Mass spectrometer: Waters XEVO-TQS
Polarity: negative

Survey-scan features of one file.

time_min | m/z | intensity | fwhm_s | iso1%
4.76 | 225.989 | 1.8e6 | 18 | -
4.76 | 218.115 | 1.8e6 | 29 | -
4.85 | 477.763 | 1.7e6 | 61 | -
4.85 | 339.557 | 1.4e6 | 16 | -
4.89 | 339.493 | 2.1e6 | 13 | -
5.07 | 326.177 | 1.9e6 | 24 | -
5.07 | 298.586 | 1.8e6 | 16 | -
5.16 | 146.923 | 1.9e6 | 24 | -
5.16 | 120.866 | 1.9e6 | 21 | -
5.20 | 255.886 | 2.1e6 | 61 | -
5.20 | 314.142 | 1.7e6 | 26 | -
5.24 | 298.714 | 2.0e6 | 26 | -
5.24 | 127.652 | 1.8e6 | 34 | -
5.24 | 175.093 | 1.5e6 | 21 | -
5.29 | 255.822 | 2.0e6 | 121 | -
5.29 | 478.531 | 1.9e6 | 26 | -
5.29 | 225.861 | 1.9e6 | 32 | -
5.33 | 296.474 | 2.1e6 | 29 | -
5.33 | 115.360 | 1.8e6 | 47 | -
5.38 | 210.369 | 2.2e6 | 24 | -
5.42 | 477.827 | 2.1e6 | 121 | -
5.42 | 212.161 | 2.0e6 | 24 | -
5.42 | 253.133 | 1.2e6 | 18 | -
5.46 | 296.410 | 1.4e6 | 18 | -
5.51 | 252.813 | 2.0e6 | 13 | -
5.55 | 283.862 | 2.1e6 | 50 | -
5.55 | 314.462 | 1.7e6 | 34 | -
5.55 | 121.250 | 1.7e6 | 58 | -
5.55 | 314.206 | 1.6e6 | 16 | -
5.55 | 224.133 | 1.5e6 | 16 | -
5.55 | 222.020 | 1.5e6 | 16 | -
5.55 | 478.723 | 1.4e6 | 16 | -
5.60 | 313.054 | 1.6e6 | 16 | -
5.60 | 174.581 | 1.3e6 | 29 | -
5.64 | 310.429 | 1.9e6 | 32 | -
5.68 | 217.475 | 2.0e6 | 87 | -
5.68 | 120.930 | 2.0e6 | 63 | -
5.68 | 297.242 | 1.9e6 | 63 | -
5.68 | 150.509 | 1.8e6 | 45 | -
5.73 | 314.270 | 2.0e6 | 21 | -
